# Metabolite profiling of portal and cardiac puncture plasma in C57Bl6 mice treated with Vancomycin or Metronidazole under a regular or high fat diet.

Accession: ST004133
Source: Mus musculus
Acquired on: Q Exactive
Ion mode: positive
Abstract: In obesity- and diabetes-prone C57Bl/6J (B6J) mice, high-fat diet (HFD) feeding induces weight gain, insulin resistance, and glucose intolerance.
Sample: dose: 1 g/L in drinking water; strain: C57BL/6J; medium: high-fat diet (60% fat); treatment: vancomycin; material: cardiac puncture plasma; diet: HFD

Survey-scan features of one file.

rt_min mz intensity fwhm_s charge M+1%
6.64 87.173 4.0e5 1 - -
6.64 146.059 2.1e5 3 - -
6.65 146.092 3.6e5 3 - -
6.65 792.545 3.0e5 3 - -
6.65 227.078 2.5e5 3 - -
6.65 87.060 2.3e6 3 - -
6.65 796.612 1.1e6 5 1 51
6.65 87.172 4.2e5 3 - -
6.66 195.639 4.5e5 3 - -
6.66 799.595 2.4e5 4 - -
6.66 428.371 1.5e6 3 1 27
6.66 778.531 3.7e5 3 - -
6.66 195.889 1.8e5 2 - -
6.67 74.096 1.5e6 7 - -
6.67 329.314 3.3e5 2 - -
6.68 87.508 2.1e6 1 - -
6.68 779.534 2.6e5 2 - -
6.68 301.119 2.5e5 1 - -
6.68 742.569 7.0e5 3 1 56
6.68 798.589 5.5e5 4 - -
6.68 87.174 1.6e6 3 - -
6.69 87.173 1.0e6 3 - -
6.69 87.620 5.5e5 2 - -
6.69 196.646 6.0e5 3 - -
6.70 84.282 2.2e6 1 - -
6.70 87.622 6.4e5 3 - -
6.70 771.565 4.0e5 3 - -
6.70 117.065 2.7e5 3 - -
6.70 196.897 2.4e5 3 - -
6.71 771.600 2.4e5 3 - -
6.71 84.393 1.4e6 1 - -
6.71 209.091 4.4e5 3 - -
6.71 754.531 4.0e5 4 1 53
6.71 87.733 2.5e5 3 - -
6.72 193.095 1.9e5 1 - -
6.72 424.339 7.9e5 4 - -
6.72 770.561 7.6e5 4 - -
6.72 84.618 8.5e5 1 - -
6.72 84.059 2.5e5 6 - -
6.73 775.596 6.6e5 5 - -
6.74 425.343 2.1e5 4 - -
6.74 640.505 1.8e5 2 - -
6.74 84.505 8.8e5 4 - -
6.75 270.216 2.2e5 2 - -
6.75 84.730 1.9e5 4 - -
6.75 425.285 1.8e5 3 - -
6.75 84.505 1.8e6 3 - -
6.76 184.072 1.4e6 13 - -
6.76 189.639 8.1e5 5 - -
6.76 84.619 1.3e6 4 - -
6.76 74.096 2.7e6 1 - -
6.76 84.617 6.5e5 4 - -
6.76 189.889 3.0e5 5 - -
6.77 769.552 3.3e5 2 2 77
6.77 190.142 1.9e5 3 - -
6.77 744.584 2.2e6 3 1 50
6.77 746.562 1.5e6 4 1 55
6.77 771.060 2.5e5 2 - -
6.77 160.122 1.9e5 3 - -
6.77 84.729 1.7e5 4 - -
6.78 781.548 2.1e6 6 - -
6.78 744.548 2.1e6 3 1 44
6.78 398.324 1.2e6 3 1 26
6.78 730.532 2.5e6 3 1 44
6.78 774.629 3.1e5 6 1 71
6.78 81.393 2.4e5 3 - -
6.79 718.568 7.7e5 4 1 53
6.79 748.576 7.7e5 3 1 46
6.79 776.607 2.6e5 3 1 60
6.79 84.731 2.3e5 2 - -
6.79 159.095 2.0e5 3 - -
6.79 188.070 1.8e5 3 - -
6.79 792.630 1.8e5 3 - -
6.79 182.984 1.8e5 1 - -
6.79 782.052 2.0e5 1 - -
6.80 81.617 1.2e6 2 - -
6.80 206.091 1.0e6 3 1 11
6.80 81.615 8.1e5 2 - -
6.80 564.355 6.4e5 3 - -
6.80 748.608 5.3e5 5 - -
6.80 81.728 4.5e5 3 - -
6.80 309.178 4.1e5 7 - -
6.80 88.075 3.8e5 3 - -
6.80 81.727 2.7e5 3 - -
6.80 781.045 2.4e5 3 - -
6.80 768.543 2.4e5 3 - -
6.80 380.253 2.0e5 3 - -
6.80 369.283 1.9e5 2 - -
6.80 716.553 1.7e5 2 - -
6.80 158.092 2.6e6 4 - -
6.80 234.097 8.9e5 3 1 11
6.80 232.081 5.8e5 3 - -
6.80 720.548 5.7e5 3 1 49
6.80 75.099 3.7e5 2 - -
6.80 774.557 3.3e5 7 1 70
6.80 382.269 2.1e5 3 - -
6.80 175.049 1.9e5 2 - -
6.81 704.516 2.1e5 3 - -
6.81 768.581 2.1e5 4 1 53
6.81 565.359 1.9e5 3 - -
6.81 720.584 2.2e6 3 1 47
6.81 706.532 2.1e6 3 1 38
6.81 301.283 1.9e6 3 1 20
6.81 193.096 1.7e6 3 - -
6.81 128.130 1.1e6 1 - -
6.81 648.375 1.1e6 4 1 37
6.81 176.070 6.6e5 3 - -
6.81 228.073 5.3e5 3 - -
6.81 254.063 2.7e5 2 - -
6.81 114.066 2.5e5 10 - -
6.81 653.330 2.2e5 3 - -
6.81 226.057 1.8e5 2 - -
6.81 749.614 1.8e5 5 - -
6.82 347.140 5.4e5 3 1 20
6.82 393.306 2.4e5 3 - -
6.82 369.121 2.0e5 3 - -
6.82 396.308 4.2e5 3 1 25
6.82 371.324 3.8e5 3 1 26
6.82 118.064 2.3e5 35 - -
6.83 272.206 5.0e5 3 1 11
6.83 252.180 2.3e5 3 - -
6.83 194.100 2.0e5 3 - -
6.83 191.080 1.7e6 3 1 12
6.83 213.062 8.9e5 4 1 11
6.83 394.292 1.9e5 3 - -
6.84 144.981 8.6e5 5 1 8
6.84 192.104 2.0e5 2 - -
6.84 250.178 1.8e5 3 - -
6.84 131.048 4.5e5 3 - -
6.84 167.083 2.8e5 3 - -
6.84 130.049 2.0e5 5 - -
6.84 243.072 1.9e5 3 - -
6.84 103.054 1.7e5 4 - -
6.84 221.091 7.2e5 3 1 12
6.84 172.123 1.8e5 3 - -
6.85 102.127 2.2e6 3 - -
6.85 210.049 1.7e6 3 1 9
6.85 127.124 1.1e6 3 1 6
6.85 149.059 6.2e5 3 1 12
6.85 190.085 2.6e5 3 - -
6.86 218.099 1.1e6 3 - -
6.86 776.573 3.6e5 3 1 43
6.86 157.109 2.3e5 3 - -
6.86 427.300 2.1e5 11 1 28
6.86 175.133 1.9e5 3 - -
6.87 391.281 2.5e5 37 - -
6.87 370.292 1.0e6 3 1 27
6.87 130.158 5.4e5 5 1 10
6.87 239.147 2.1e5 11 - -
6.88 372.308 1.3e6 3 1 24
6.88 88.112 4.4e5 4 1 7
6.89 101.070 8.7e5 7 - -
6.89 130.097 7.5e5 4 - -
6.89 369.129 6.4e5 2 - -
6.90 75.099 5.8e5 2 - -
6.90 128.081 5.3e5 2 1 10
6.90 83.060 3.5e5 11 - -
6.91 101.070 8.8e5 2 1 5
6.91 146.164 2.5e5 7 - -
6.91 172.151 1.4e6 1 - -
6.91 173.077 3.8e5 5 1 7
6.92 286.221 4.2e5 3 1 15
6.92 72.080 4.0e5 1 - -
6.92 102.127 2.7e6 5 - -
6.92 128.081 9.3e5 2 - -
6.92 195.122 5.5e5 34 - -
6.92 124.086 3.3e5 10 1 6
6.92 173.200 2.1e5 7 - -
6.93 158.153 4.3e5 3 1 12
6.93 368.276 2.2e5 3 1 38
6.93 155.009 6.9e5 4 - -
6.94 72.080 1.6e6 1 - -
6.94 151.096 3.5e5 12 - -
6.95 100.075 2.1e5 35 - -
6.95 276.124 4.0e5 4 - -
6.95 347.296 3.2e5 3 - -
6.95 162.075 1.7e5 9 - -
6.96 74.060 2.3e5 4 - -
6.96 221.091 2.7e5 4 - -
6.97 136.075 1.1e6 3 1 7
6.97 123.043 2.0e5 2 - -
6.97 165.054 1.6e6 3 1 13
6.97 226.043 8.6e5 4 - -
6.98 234.156 1.3e6 5 1 15
6.98 194.127 6.4e5 4 - -
6.98 261.116 1.7e5 2 - -
6.98 261.129 1.7e5 11 - -
6.98 150.127 2.2e6 3 1 11
6.98 154.122 4.4e5 3 - -
6.98 187.021 2.7e5 1 - -
6.98 145.169 2.2e5 24 - -
6.98 346.704 1.9e5 2 - -
6.98 608.381 4.8e5 4 - -
6.98 198.184 4.3e5 37 - -
6.98 613.335 1.9e5 3 - -
6.98 160.125 1.8e5 3 - -
6.99 229.201 2.0e5 4 - -
6.99 697.355 6.2e5 3 1 35
6.99 355.217 5.1e5 3 - -
6.99 427.299 2.5e5 1 - -
7.00 692.400 7.8e5 4 1 47
7.00 274.095 3.3e5 7 - -
7.00 209.104 3.3e5 5 - -
7.01 355.719 1.8e5 2 - -
7.01 344.277 3.3e5 2 1 25
7.02 185.164 7.5e5 3 1 9
7.02 226.950 6.6e5 6 - -
7.02 217.103 3.5e5 6 - -
7.02 193.141 2.6e5 2 - -
7.02 139.122 2.6e5 12 - -
7.02 158.963 2.3e5 7 - -
7.02 100.111 2.1e5 20 - -
7.02 87.055 2.1e5 5 - -
7.02 109.075 1.9e5 3 - -
7.02 116.081 4.6e5 2 - -
7.02 273.252 3.8e5 3 1 17
7.03 90.976 5.2e5 11 - -
7.03 132.101 2.5e6 1 - -
7.03 101.070 7.7e5 3 1 7
7.03 173.077 4.9e5 5 - -
7.03 173.200 2.8e5 23 - -
7.03 135.101 2.7e5 34 - -
7.03 130.108 2.3e5 13 - -
7.04 140.999 3.0e5 30 - -
7.05 116.081 9.6e5 3 1 4
7.05 160.107 7.6e5 3 1 7
7.05 90.091 3.9e5 4 - -
7.05 143.153 3.9e5 23 1 9
7.05 130.086 1.1e6 2 - -
7.05 176.065 1.1e6 1 - -
7.06 192.158 1.1e6 4 - -
7.07 780.544 2.1e5 5 1 51
7.08 102.127 2.6e6 2 - -
7.09 329.140 4.4e5 3 1 13
7.09 312.038 3.1e5 5 1 6
7.09 244.051 2.1e5 5 - -
7.09 482.216 1.8e5 3 - -
7.09 237.085 3.9e5 3 1 16
7.09 397.127 2.0e5 3 1 18
7.10 118.097 2.4e5 3 - -
7.12 116.143 1.8e5 4 - -
7.12 102.127 2.5e6 6 - -
7.13 133.031 3.2e5 1 - -
7.14 126.054 1.9e5 22 - -
7.14 797.645 2.6e5 5 1 48
7.14 652.406 3.4e5 4 1 31
7.14 87.292 2.7e5 4 - -
7.14 87.291 1.9e5 2 - -
7.15 130.086 1.8e6 3 - -
7.15 799.661 1.5e6 6 - -
7.15 133.031 1.4e6 1 - -
7.15 783.630 1.3e6 5 1 46
7.15 189.086 6.9e5 4 1 10
7.15 211.068 1.7e5 5 - -
7.16 148.042 1.0e6 5 - -
7.17 133.031 2.0e6 1 1 6
7.17 377.230 9.6e5 4 2 37
7.17 736.426 6.9e5 4 1 37
7.17 194.021 5.1e5 4 1 8
7.17 87.293 2.9e5 3 - -
7.17 368.717 2.4e5 4 - -
7.17 771.630 4.8e5 5 1 51
7.17 344.226 1.9e5 5 - -
7.18 104.052 6.3e5 3 - -
7.18 302.194 3.2e5 4 1 16
7.18 755.599 2.1e5 4 1 49
7.18 166.052 3.8e5 5 - -
7.18 779.596 2.6e5 5 1 59
7.19 316.246 2.9e5 3 1 25
7.19 757.614 2.3e6 4 1 52
7.19 176.065 1.6e6 1 - -
7.19 273.088 2.4e5 3 - -
7.20 773.646 1.2e6 6 - -
7.20 775.653 1.8e5 5 1 26
7.21 192.158 3.6e5 4 1 12
7.21 312.038 2.4e5 4 1 6
7.21 782.615 2.0e5 7 - -
7.22 176.065 2.5e6 3 1 6
7.22 774.649 6.2e5 6 - -
7.22 745.615 5.2e5 4 1 45
7.22 87.516 2.2e5 6 - -
7.22 727.568 6.6e5 5 1 49
7.22 781.612 3.9e5 7 - -
7.22 329.140 2.3e5 3 1 23
7.22 752.568 2.0e5 3 - -
7.23 114.091 6.8e5 6 - -
7.23 274.109 2.5e5 3 - -
7.23 314.230 1.8e5 5 1 24
7.23 123.091 5.0e5 2 - -
7.24 753.580 6.1e5 4 1 49
7.24 751.565 4.8e5 4 - -
7.25 81.287 1.7e5 4 - -
7.25 78.171 2.4e5 1 - -
7.26 717.584 7.0e5 5 1 43
7.27 116.106 5.7e5 1 - -
7.27 78.283 2.2e5 1 - -
7.27 165.113 1.7e5 21 - -
7.27 123.091 1.0e6 4 - -
7.28 78.171 7.9e5 2 - -
7.30 184.072 1.1e6 13 - -
7.30 245.220 8.1e5 3 1 16
7.30 726.052 3.8e5 3 1 20
7.30 741.523 2.6e5 3 1 50
7.30 140.999 2.4e5 5 - -
7.30 77.949 2.1e5 1 - -
7.30 78.173 1.6e6 3 - -
7.30 114.091 1.3e6 5 1 7
7.30 78.172 1.1e6 4 - -
7.30 78.284 7.0e5 3 - -
7.30 78.283 4.5e5 4 - -
7.30 236.163 2.3e5 4 - -
7.30 443.294 2.2e5 3 1 22
7.30 343.283 2.0e5 4 2 56
7.31 719.564 3.2e5 4 1 55
7.31 77.949 2.7e5 2 - -
7.31 357.233 1.9e5 3 1 9
7.32 399.243 1.0e6 3 2 41
7.32 780.451 2.6e5 4 1 42
7.34 104.106 4.8e5 2 1 8
7.34 675.537 7.8e5 3 1 42
7.35 102.127 2.7e6 11 - -
7.35 401.721 2.5e5 3 2 33
7.35 80.615 1.8e5 5 - -
7.35 793.536 1.0e6 4 1 47
7.35 718.543 2.2e5 3 2 74
7.35 785.406 2.0e5 3 - -
7.36 711.534 2.2e6 2 1 42
7.36 723.534 1.8e6 2 1 45
7.36 791.521 3.4e5 3 1 46
7.36 226.961 8.2e5 1 - -
7.36 779.521 4.5e5 3 1 32
7.37 697.519 1.3e6 3 1 39
7.37 743.560 2.1e5 2 1 19
7.37 232.114 1.8e5 2 - -
7.37 310.199 1.8e5 3 - -
7.38 765.505 2.8e5 3 - -
7.39 736.850 2.3e6 5 1 13
7.39 668.864 1.6e6 6 - -
7.39 158.969 3.4e5 3 - -
7.39 176.065 1.9e5 5 - -
7.39 160.967 6.9e5 6 - -
7.39 771.345 6.1e5 5 - -
7.39 703.358 5.2e5 5 - -
7.39 70.540 3.8e5 6 - -
7.39 185.114 3.7e5 7 - -
7.39 78.094 3.4e5 5 - -
7.39 105.042 5.8e5 7 - -
7.39 78.092 2.1e5 5 - -
7.39 70.539 2.0e5 6 - -
7.39 108.987 1.7e5 1 - -
7.40 737.352 6.1e5 3 - -
7.40 703.860 1.2e6 6 - -
7.40 202.179 6.9e5 4 - -
7.40 669.366 4.9e5 3 - -
7.40 101.003 3.1e5 6 - -
7.41 363.927 2.4e6 6 - -
7.41 236.070 1.6e6 6 1 15
7.41 85.648 2.4e5 6 - -
7.41 160.125 2.0e5 2 - -
7.41 135.002 1.1e6 6 - -
7.41 364.928 1.0e6 6 - -
7.41 277.096 2.1e5 4 - -
7.42 132.002 1.6e6 6 - -
7.42 500.902 6.9e5 6 - -
7.42 636.875 5.1e5 5 - -
7.42 296.941 4.4e5 6 - -
7.42 704.861 4.3e5 6 - -
7.42 157.083 2.4e5 2 - -
7.43 600.878 4.7e5 4 - -
7.43 635.372 2.1e5 6 - -
7.43 304.057 2.4e5 4 - -
7.43 362.947 2.6e5 6 - -
7.43 226.971 1.9e5 3 - -
7.44 270.975 4.1e5 7 - -
7.44 261.129 2.7e5 10 - -
7.44 199.989 2.6e5 7 - -
7.45 90.973 7.3e5 2 - -
7.45 630.441 5.2e5 5 - -
7.45 698.427 2.5e5 4 - -
7.46 102.127 2.2e6 3 - -
7.46 608.461 2.8e5 4 - -
7.46 164.067 2.4e5 1 - -
7.46 631.445 2.0e5 4 - -
7.47 145.107 1.5e6 1 - -
7.47 299.104 4.0e5 3 - -
7.47 780.543 1.8e5 4 1 55
7.47 217.103 6.9e5 4 1 10
7.47 164.067 3.7e5 2 - -
7.48 173.077 7.4e5 6 - -
7.48 103.130 2.9e5 14 - -
7.48 628.426 2.3e5 2 1 29
7.48 72.080 5.4e5 1 - -
7.49 104.106 2.1e6 3 - -
7.49 222.078 2.6e5 3 - -
7.51 143.153 4.0e5 14 1 10
7.51 606.445 2.0e5 4 1 34
7.51 75.099 6.7e5 5 - -
7.51 366.009 5.5e5 3 - -
7.51 501.984 4.2e5 2 1 12
7.52 433.997 4.8e5 3 1 12
